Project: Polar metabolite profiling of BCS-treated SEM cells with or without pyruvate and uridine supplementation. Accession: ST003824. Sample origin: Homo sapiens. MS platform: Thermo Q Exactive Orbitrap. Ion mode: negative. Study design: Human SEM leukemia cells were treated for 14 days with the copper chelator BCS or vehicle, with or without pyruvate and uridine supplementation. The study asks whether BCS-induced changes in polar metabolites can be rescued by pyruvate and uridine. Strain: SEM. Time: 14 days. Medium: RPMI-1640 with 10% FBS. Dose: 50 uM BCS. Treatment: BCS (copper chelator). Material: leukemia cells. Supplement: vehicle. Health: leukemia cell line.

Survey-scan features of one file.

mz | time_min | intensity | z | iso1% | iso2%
112.988 | 2.25 | 1.0e5 | - | - | -
265.029 | 2.25 | 6.8e4 | - | - | -
681.046 | 2.27 | 1.4e5 | 1 | 28 | 22
536.043 | 2.27 | 1.0e5 | 1 | 26 | -
185.028 | 2.27 | 3.2e5 | - | - | -
561.970 | 2.27 | 2.9e5 | 1 | 24 | -
318.985 | 2.27 | 2.3e5 | 1 | 15 | -
145.087 | 2.27 | 2.2e5 | - | - | -
127.984 | 2.27 | 2.1e5 | - | - | -
127.076 | 2.27 | 1.7e5 | - | - | -
547.952 | 2.27 | 1.5e5 | 1 | 26 | -
468.953 | 2.27 | 1.5e5 | 1 | 24 | -
285.995 | 2.27 | 1.3e5 | - | - | -
514.284 | 2.27 | 1.2e5 | 1 | 19 | -
111.045 | 2.27 | 8.4e4 | - | - | -
535.023 | 2.27 | 6.4e4 | - | - | -
291.160 | 2.27 | 6.1e4 | - | - | -
143.035 | 2.27 | 5.9e4 | - | - | -
185.986 | 2.27 | 5.9e4 | - | - | -
449.048 | 2.29 | 1.9e5 | 1 | 24 | -
513.994 | 2.29 | 6.6e4 | - | - | -
245.039 | 2.29 | 5.9e4 | - | - | -
207.012 | 2.30 | 8.3e5 | - | - | -
171.103 | 2.30 | 8.1e5 | - | - | -
178.983 | 2.30 | 3.7e5 | - | - | -
178.985 | 2.30 | 2.4e5 | - | - | -
148.988 | 2.30 | 2.2e5 | - | - | -
150.020 | 2.30 | 1.8e5 | - | - | -
149.993 | 2.30 | 1.7e5 | - | - | -
187.134 | 2.30 | 1.4e5 | - | - | -
381.092 | 2.30 | 1.1e5 | - | - | -
231.124 | 2.30 | 7.9e4 | - | - | -
113.061 | 2.30 | 7.8e4 | - | - | -
221.999 | 2.30 | 7.4e4 | - | - | -
149.002 | 2.30 | 7.3e4 | - | - | -
355.224 | 2.30 | 6.2e4 | - | - | -
229.144 | 2.30 | 6.0e4 | - | - | -
874.678 | 2.30 | 6.0e4 | - | - | -
480.974 | 2.32 | 1.8e5 | 1 | 15 | 44
270.044 | 2.32 | 1.3e5 | - | - | -
423.965 | 2.32 | 1.2e5 | - | - | -
241.084 | 2.32 | 1.2e5 | - | - | -
281.160 | 2.32 | 1.2e5 | - | - | -
276.513 | 2.32 | 8.5e4 | - | - | -
285.126 | 2.32 | 7.4e4 | - | - | -
177.031 | 2.32 | 1.3e6 | - | - | -
277.029 | 2.32 | 1.2e6 | 1 | 14 | 6
279.992 | 2.32 | 1.2e6 | 1 | 13 | 4
126.995 | 2.32 | 1.1e6 | - | - | -
206.004 | 2.32 | 8.2e5 | - | - | -
276.011 | 2.32 | 7.5e5 | - | - | -
560.993 | 2.32 | 6.8e5 | - | - | -
197.012 | 2.32 | 5.6e5 | - | - | -
183.102 | 2.32 | 5.0e5 | - | - | -
157.087 | 2.32 | 4.9e5 | - | - | -
443.038 | 2.32 | 3.9e5 | 1 | 19 | -
256.155 | 2.32 | 3.4e5 | - | - | -
176.035 | 2.32 | 3.2e5 | - | - | -
163.076 | 2.32 | 2.8e5 | - | - | -
398.230 | 2.32 | 2.7e5 | 1 | 29 | -
277.010 | 2.32 | 2.7e5 | 2 | 37 | -
168.012 | 2.32 | 2.6e5 | - | - | -
169.087 | 2.32 | 2.3e5 | - | - | -
219.023 | 2.32 | 2.1e5 | - | - | -
258.171 | 2.32 | 1.8e5 | 1 | 7 | -
302.990 | 2.32 | 1.6e5 | - | - | -
199.097 | 2.32 | 1.5e5 | - | - | -
155.071 | 2.32 | 1.4e5 | - | - | -
312.996 | 2.32 | 1.4e5 | - | - | -
154.087 | 2.32 | 1.4e5 | - | - | -
173.082 | 2.32 | 1.3e5 | - | - | -
112.985 | 2.32 | 1.3e5 | - | - | -
425.081 | 2.32 | 1.2e5 | - | - | -
146.025 | 2.32 | 1.2e5 | - | - | -
213.113 | 2.32 | 1.1e5 | - | - | -
529.997 | 2.32 | 1.1e5 | 1 | 41 | -
300.158 | 2.32 | 9.7e4 | - | - | -
149.061 | 2.32 | 9.0e4 | - | - | -
334.050 | 2.32 | 8.7e4 | - | - | -
215.092 | 2.32 | 8.1e4 | - | - | -
527.972 | 2.32 | 8.1e4 | - | - | -
336.996 | 2.32 | 8.0e4 | - | - | -
301.165 | 2.32 | 7.9e4 | - | - | -
123.008 | 2.32 | 7.7e4 | - | - | -
125.097 | 2.32 | 7.2e4 | - | - | -
295.155 | 2.32 | 7.1e4 | - | - | -
257.139 | 2.32 | 7.1e4 | - | - | -
399.048 | 2.32 | 7.0e4 | - | - | -
315.181 | 2.32 | 7.0e4 | - | - | -
434.023 | 2.32 | 6.8e4 | - | - | -
179.035 | 2.32 | 6.5e4 | - | - | -
254.013 | 2.32 | 6.3e4 | - | - | -
553.030 | 2.32 | 6.3e4 | - | - | -
274.000 | 2.32 | 6.2e4 | - | - | -
271.191 | 2.32 | 6.0e4 | - | - | -
263.013 | 2.32 | 5.9e4 | - | - | -
515.981 | 2.34 | 5.8e5 | 1 | 29 | -
518.050 | 2.34 | 4.0e5 | - | - | -
490.881 | 2.34 | 3.7e5 | 1 | 20 | 22
254.697 | 2.34 | 2.2e5 | 3 | 35 | -
421.017 | 2.34 | 1.5e5 | 1 | 25 | -
545.973 | 2.34 | 1.5e5 | 1 | 31 | -
549.949 | 2.34 | 1.4e5 | - | - | -
232.024 | 2.34 | 1.3e5 | - | - | -
526.165 | 2.34 | 1.0e5 | 1 | 40 | -
522.237 | 2.34 | 6.9e4 | - | - | -
464.301 | 2.34 | 5.9e4 | - | - | -
121.041 | 2.35 | 1.3e6 | - | - | -
75.009 | 2.35 | 1.2e6 | - | - | -
214.145 | 2.35 | 1.1e6 | - | - | -
461.040 | 2.35 | 8.4e5 | 1 | 13 | -
306.985 | 2.35 | 7.4e5 | 1 | 16 | 8
260.028 | 2.35 | 6.1e5 | 2 | 30 | -
333.014 | 2.35 | 5.4e5 | - | - | -
257.981 | 2.35 | 4.9e5 | - | - | -
173.118 | 2.35 | 4.9e5 | - | - | -
646.987 | 2.35 | 4.7e5 | 1 | 27 | -
350.975 | 2.35 | 3.5e5 | - | - | -
373.991 | 2.35 | 2.2e5 | - | - | -
242.013 | 2.35 | 2.2e5 | - | - | -
143.071 | 2.35 | 2.1e5 | - | - | -
241.144 | 2.35 | 1.9e5 | - | - | -
185.082 | 2.35 | 1.8e5 | - | - | -
159.103 | 2.35 | 1.8e5 | - | - | -
199.007 | 2.35 | 1.7e5 | - | - | -
364.991 | 2.35 | 1.7e5 | - | - | -
122.025 | 2.35 | 1.7e5 | - | - | -
131.071 | 2.35 | 1.5e5 | - | - | -
385.034 | 2.35 | 1.4e5 | - | - | -
475.110 | 2.35 | 1.3e5 | - | - | -
259.984 | 2.35 | 1.2e5 | - | - | -
483.022 | 2.35 | 1.1e5 | 1 | 20 | -
169.098 | 2.35 | 1.1e5 | - | - | -
435.032 | 2.35 | 1.1e5 | 1 | 32 | -
514.672 | 2.35 | 1.0e5 | 2 | 31 | -
110.991 | 2.35 | 9.9e4 | - | - | -
109.040 | 2.35 | 8.9e4 | - | - | -
190.145 | 2.35 | 8.5e4 | - | - | -
244.155 | 2.35 | 7.8e4 | - | - | -
497.092 | 2.35 | 7.5e4 | - | - | -
257.175 | 2.35 | 7.3e4 | - | - | -
575.995 | 2.35 | 7.2e4 | - | - | -
362.994 | 2.35 | 6.5e4 | - | - | -
339.157 | 2.35 | 6.0e4 | - | - | -
519.068 | 2.37 | 7.2e5 | 1 | 27 | 8
536.095 | 2.37 | 1.4e5 | 1 | 25 | -
577.123 | 2.37 | 7.9e4 | 1 | 51 | -
541.050 | 2.37 | 6.7e4 | - | - | -
93.034 | 2.37 | 2.9e5 | - | - | -
429.022 | 2.37 | 1.3e5 | 1 | 12 | -
742.954 | 2.37 | 7.5e4 | - | - | -
348.978 | 2.37 | 7.3e4 | - | - | -
213.964 | 2.40 | 3.4e5 | - | - | -
243.160 | 2.40 | 8.3e4 | - | - | -
778.578 | 2.40 | 6.1e4 | - | - | -
393.022 | 2.42 | 1.1e5 | - | - | -
172.991 | 2.42 | 1.4e5 | - | - | -
209.003 | 2.42 | 6.8e4 | - | - | -
147.030 | 2.45 | 2.5e5 | - | - | -
166.014 | 2.45 | 6.6e4 | - | - | -
166.054 | 2.47 | 4.6e5 | - | - | -
148.988 | 2.47 | 2.4e5 | - | - | -
151.040 | 2.50 | 3.9e5 | - | - | -
151.001 | 2.50 | 8.6e4 | - | - | -
789.552 | 2.50 | 6.7e4 | - | - | -
179.000 | 2.52 | 3.4e5 | - | - | -
137.024 | 2.52 | 1.5e5 | - | - | -
178.981 | 2.52 | 1.4e5 | - | - | -
136.016 | 2.52 | 1.0e5 | - | - | -
171.012 | 2.52 | 8.2e4 | - | - | -
147.056 | 2.52 | 5.9e4 | - | - | -
381.981 | 2.54 | 1.3e6 | - | - | -
182.987 | 2.55 | 3.9e5 | - | - | -
187.061 | 2.55 | 1.1e5 | - | - | -
145.123 | 2.55 | 6.4e4 | - | - | -
383.976 | 2.57 | 1.1e5 | - | - | -
96.977 | 2.57 | 8.1e4 | - | - | -
211.097 | 2.57 | 6.3e4 | - | - | -
109.040 | 2.57 | 6.2e4 | - | - | -
382.984 | 2.59 | 1.8e5 | - | - | -
178.928 | 2.60 | 1.4e5 | - | - | -
130.017 | 2.60 | 8.1e4 | - | - | -
116.035 | 2.60 | 6.0e4 | - | - | -
81.046 | 2.62 | 1.3e5 | - | - | -
148.945 | 2.62 | 1.1e5 | - | - | -
290.990 | 2.62 | 7.6e4 | - | - | -
138.990 | 2.62 | 6.9e4 | - | - | -
154.087 | 2.62 | 6.5e4 | - | - | -
179.000 | 2.65 | 3.9e5 | - | - | -
148.988 | 2.65 | 3.1e5 | - | - | -
605.970 | 2.65 | 1.7e5 | 1 | 39 | -
135.971 | 2.65 | 1.0e5 | - | - | -
210.023 | 2.65 | 9.7e4 | - | - | -
139.007 | 2.65 | 8.1e4 | - | - | -
398.970 | 2.65 | 7.1e4 | - | - | -
238.127 | 2.65 | 6.2e4 | - | - | -
179.055 | 2.67 | 2.0e5 | - | - | -
149.042 | 2.67 | 1.2e5 | - | - | -
93.019 | 2.67 | 1.1e5 | - | - | -
222.972 | 2.67 | 1.0e5 | - | - | -
163.985 | 2.67 | 9.2e4 | - | - | -
74.991 | 2.70 | 2.1e5 | - | - | -
200.002 | 2.70 | 8.5e4 | - | - | -
789.552 | 2.70 | 6.3e4 | - | - | -
179.000 | 2.72 | 4.4e5 | - | - | -
83.014 | 2.72 | 1.9e5 | - | - | -
170.009 | 2.72 | 9.9e4 | - | - | -
262.940 | 2.72 | 8.5e4 | - | - | -
126.905 | 2.72 | 7.8e4 | - | - | -
123.008 | 2.72 | 7.7e4 | - | - | -
151.000 | 2.72 | 7.7e4 | - | - | -
410.959 | 2.72 | 7.3e4 | - | - | -
127.004 | 2.72 | 7.3e4 | - | - | -
345.996 | 2.72 | 6.3e4 | - | - | -
148.988 | 2.75 | 3.1e5 | - | - | -
192.067 | 2.75 | 2.3e5 | - | - | -
413.942 | 2.75 | 1.6e5 | - | - | -
145.051 | 2.75 | 1.4e5 | - | - | -
223.980 | 2.75 | 1.2e5 | - | - | -
389.986 | 2.75 | 1.1e5 | - | - | -
173.045 | 2.75 | 9.2e4 | - | - | -
434.070 | 2.75 | 8.8e4 | - | - | -
384.963 | 2.75 | 7.7e4 | - | - | -
299.044 | 2.75 | 7.0e4 | - | - | -
118.030 | 2.75 | 6.1e4 | - | - | -
126.011 | 2.77 | 1.1e6 | 1 | 7 | 31
98.025 | 2.77 | 1.2e5 | - | - | -
306.966 | 2.77 | 7.8e4 | - | - | -
115.003 | 2.77 | 7.7e4 | - | - | -
114.019 | 2.77 | 7.5e4 | - | - | -
152.035 | 2.77 | 6.4e4 | - | - | -
225.149 | 2.77 | 6.1e4 | - | - | -
310.002 | 2.79 | 2.7e5 | 1 | 16 | -
261.937 | 2.80 | 1.1e6 | - | - | -
149.994 | 2.80 | 3.5e5 | - | - | -
148.988 | 2.80 | 3.0e5 | - | - | -
178.929 | 2.80 | 1.9e5 | - | - | -
135.002 | 2.80 | 1.5e5 | - | - | -
180.999 | 2.80 | 1.1e5 | - | - | -
179.005 | 2.80 | 9.5e4 | - | - | -
149.009 | 2.80 | 8.6e4 | - | - | -
129.030 | 2.80 | 7.7e4 | - | - | -
133.017 | 2.80 | 7.2e4 | - | - | -
258.921 | 2.80 | 7.1e4 | - | - | -
109.040 | 2.80 | 7.0e4 | - | - | -
549.950 | 2.82 | 1.7e5 | 1 | 30 | 20
364.061 | 2.82 | 1.4e5 | 1 | 22 | -
429.022 | 2.84 | 7.5e4 | - | - | -
195.003 | 2.85 | 5.9e5 | - | - | -
178.984 | 2.85 | 4.8e5 | - | - | -
101.061 | 2.85 | 4.5e5 | - | - | -
157.051 | 2.85 | 1.5e5 | - | - | -
470.949 | 2.85 | 9.9e4 | - | - | -
254.067 | 2.85 | 7.9e4 | - | - | -
96.999 | 2.85 | 7.7e4 | - | - | -
792.544 | 2.85 | 7.6e4 | - | - | -
194.006 | 2.85 | 6.3e4 | - | - | -
182.009 | 2.85 | 6.0e4 | - | - | -
75.009 | 2.87 | 1.1e6 | - | - | -
260.028 | 2.87 | 4.3e5 | 2 | 34 | -
179.992 | 2.87 | 4.0e5 | - | - | -
148.999 | 2.87 | 3.0e5 | - | - | -
133.994 | 2.87 | 2.9e5 | - | - | -
180.996 | 2.87 | 2.9e5 | - | - | -
179.056 | 2.87 | 2.5e5 | - | - | -
469.956 | 2.87 | 1.9e5 | - | - | -
144.030 | 2.87 | 1.8e5 | - | - | -
171.066 | 2.87 | 1.6e5 | - | - | -
149.042 | 2.87 | 1.4e5 | - | - | -
89.027 | 2.87 | 1.0e5 | - | - | -
130.017 | 2.87 | 9.6e4 | - | - | -
173.018 | 2.87 | 9.4e4 | - | - | -
84.009 | 2.87 | 9.1e4 | - | - | -
847.595 | 2.87 | 8.4e4 | - | - | -
93.001 | 2.87 | 8.2e4 | - | - | -
153.979 | 2.87 | 7.6e4 | - | - | -
151.997 | 2.87 | 7.2e4 | - | - | -
138.990 | 2.87 | 6.7e4 | - | - | -
241.119 | 2.89 | 6.9e4 | - | - | -
446.907 | 2.89 | 5.9e4 | - | - | -
519.068 | 2.90 | 6.4e5 | 1 | 31 | -
536.095 | 2.90 | 1.6e5 | 1 | 32 | -
484.926 | 2.90 | 1.5e5 | - | - | -
137.036 | 2.90 | 1.3e5 | - | - | -
132.012 | 2.90 | 9.5e4 | - | - | -
219.968 | 2.90 | 8.5e4 | - | - | -
118.041 | 2.90 | 8.3e4 | - | - | -
100.985 | 2.90 | 6.5e4 | - | - | -
468.953 | 2.93 | 9.7e5 | - | - | -
166.985 | 2.93 | 2.8e5 | - | - | -
105.019 | 2.93 | 2.5e5 | - | - | -
178.051 | 2.93 | 1.4e5 | - | - | -
149.002 | 2.93 | 1.2e5 | - | - | -
440.954 | 2.93 | 1.1e5 | - | - | -
541.050 | 2.93 | 1.1e5 | - | - | -
137.997 | 2.93 | 9.1e4 | - | - | -
179.009 | 2.93 | 7.9e4 | - | - | -
103.040 | 2.93 | 7.4e4 | - | - | -
139.994 | 2.93 | 6.6e4 | - | - | -
179.000 | 2.95 | 4.9e5 | - | - | -
122.002 | 2.95 | 4.9e5 | - | - | -
149.000 | 2.95 | 3.4e5 | - | - | -
442.932 | 2.95 | 2.5e5 | - | - | -
449.969 | 2.95 | 2.5e5 | - | - | -
102.002 | 2.95 | 1.2e5 | - | - | -
133.087 | 2.95 | 9.6e4 | - | - | -
521.065 | 2.95 | 6.7e4 | - | - | -
344.979 | 2.95 | 6.5e4 | - | - | -
447.036 | 2.97 | 6.5e4 | - | - | -
136.994 | 2.98 | 1.2e6 | - | - | -
122.995 | 2.98 | 4.6e5 | - | - | -
165.992 | 2.98 | 4.3e5 | - | - | -
120.009 | 2.98 | 4.1e5 | - | - | -
100.040 | 2.98 | 3.5e5 | - | - | -
87.009 | 2.98 | 2.3e5 | - | - | -
165.997 | 2.98 | 2.3e5 | - | - | -
577.123 | 2.98 | 1.4e5 | - | - | -
116.035 | 2.98 | 1.1e5 | - | - | -
444.928 | 2.98 | 7.6e4 | - | - | -
213.186 | 2.98 | 7.6e4 | - | - | -
154.087 | 2.98 | 6.6e4 | - | - | -
122.007 | 3.00 | 7.0e5 | - | - | -
154.963 | 3.00 | 4.8e5 | - | - | -
148.988 | 3.00 | 3.0e5 | - | - | -
533.991 | 3.00 | 3.0e5 | - | - | -
190.054 | 3.00 | 2.7e5 | - | - | -
178.929 | 3.00 | 1.9e5 | - | - | -
714.927 | 3.00 | 1.7e5 | - | - | -
354.052 | 3.00 | 1.6e5 | - | - | -
148.947 | 3.00 | 1.3e5 | - | - | -
116.014 | 3.00 | 8.6e4 | - | - | -
161.036 | 3.00 | 7.8e4 | - | - | -
153.992 | 3.00 | 7.2e4 | - | - | -
131.035 | 3.03 | 1.2e5 | - | - | -
500.920 | 3.03 | 1.0e5 | - | - | -
121.998 | 3.03 | 8.1e4 | - | - | -
534.994 | 3.05 | 8.7e4 | - | - | -
224.977 | 3.05 | 8.8e5 | 1 | 12 | -
353.049 | 3.05 | 8.1e5 | - | - | -
397.947 | 3.05 | 5.0e5 | - | - | -
492.876 | 3.05 | 2.0e5 | - | - | -
415.007 | 3.05 | 1.9e5 | 1 | 20 | 8
199.982 | 3.05 | 1.7e5 | - | - | -
348.978 | 3.05 | 1.0e5 | - | - | -
159.066 | 3.05 | 8.9e4 | - | - | -
522.852 | 3.05 | 8.5e4 | 1 | 34 | 20
199.097 | 3.05 | 8.3e4 | - | - | -
371.017 | 3.05 | 7.8e4 | - | - | -
109.041 | 3.05 | 7.7e4 | - | - | -
447.003 | 3.05 | 7.4e4 | - | - | -
149.009 | 3.08 | 1.1e5 | - | - | -
192.012 | 3.08 | 1.1e5 | - | - | -
163.076 | 3.08 | 9.9e4 | - | - | -
183.102 | 3.08 | 8.6e4 | - | - | -
399.943 | 3.08 | 7.5e4 | - | - | -
121.041 | 3.08 | 7.1e4 | - | - | -
200.174 | 3.08 | 7.1e4 | - | - | -
113.061 | 3.08 | 6.5e4 | - | - | -
137.940 | 3.08 | 6.5e4 | - | - | -
407.001 | 3.10 | 3.3e5 | 1 | 21 | -
75.009 | 3.10 | 1.1e6 | - | - | -
148.988 | 3.10 | 2.6e5 | - | - | -
178.929 | 3.10 | 1.6e5 | - | - | -
148.946 | 3.10 | 1.1e5 | - | - | -
370.972 | 3.10 | 8.3e4 | - | - | -
96.977 | 3.10 | 8.0e4 | - | - | -
280.983 | 3.10 | 6.8e4 | - | - | -
177.092 | 3.10 | 6.7e4 | - | - | -
490.880 | 3.13 | 8.3e5 | - | - | -
368.966 | 3.13 | 1.6e5 | - | - | -
521.991 | 3.13 | 1.6e5 | - | - | -
742.954 | 3.13 | 1.2e5 | - | - | -
127.076 | 3.13 | 1.0e5 | - | - | -
262.974 | 3.13 | 9.0e4 | - | - | -
146.025 | 3.13 | 7.8e4 | - | - | -
185.118 | 3.13 | 7.7e4 | - | - | -
726.865 | 3.13 | 6.6e4 | - | - | -
194.007 | 3.13 | 6.5e4 | - | - | -
452.967 | 3.13 | 6.3e4 | - | - | -
172.958 | 3.15 | 1.2e5 | - | - | -
114.019 | 3.15 | 8.5e4 | - | - | -
346.980 | 3.15 | 7.7e4 | - | - | -
115.003 | 3.15 | 6.5e4 | - | - | -
366.351 | 3.15 | 6.5e4 | - | - | -
248.973 | 3.18 | 6.9e5 | - | - | -
207.995 | 3.18 | 9.9e4 | - | - | -
152.035 | 3.18 | 7.3e4 | - | - | -
123.008 | 3.20 | 2.5e5 | - | - | -
83.014 | 3.20 | 2.2e5 | - | - | -
480.890 | 3.20 | 2.0e5 | 1 | 19 | -
118.041 | 3.20 | 8.6e4 | - | - | -
257.030 | 3.20 | 6.6e4 | - | - | -
379.991 | 3.22 | 1.6e5 | - | - | -
153.992 | 3.23 | 4.6e5 | - | - | -
256.046 | 3.23 | 2.7e5 | 1 | 14 | -
127.004 | 3.23 | 1.1e5 | - | - | -
92.025 | 3.23 | 7.0e4 | - | - | -
378.988 | 3.25 | 9.2e5 | - | - | -
383.966 | 3.25 | 2.9e5 | - | - | -
287.997 | 3.25 | 1.7e5 | - | - | -
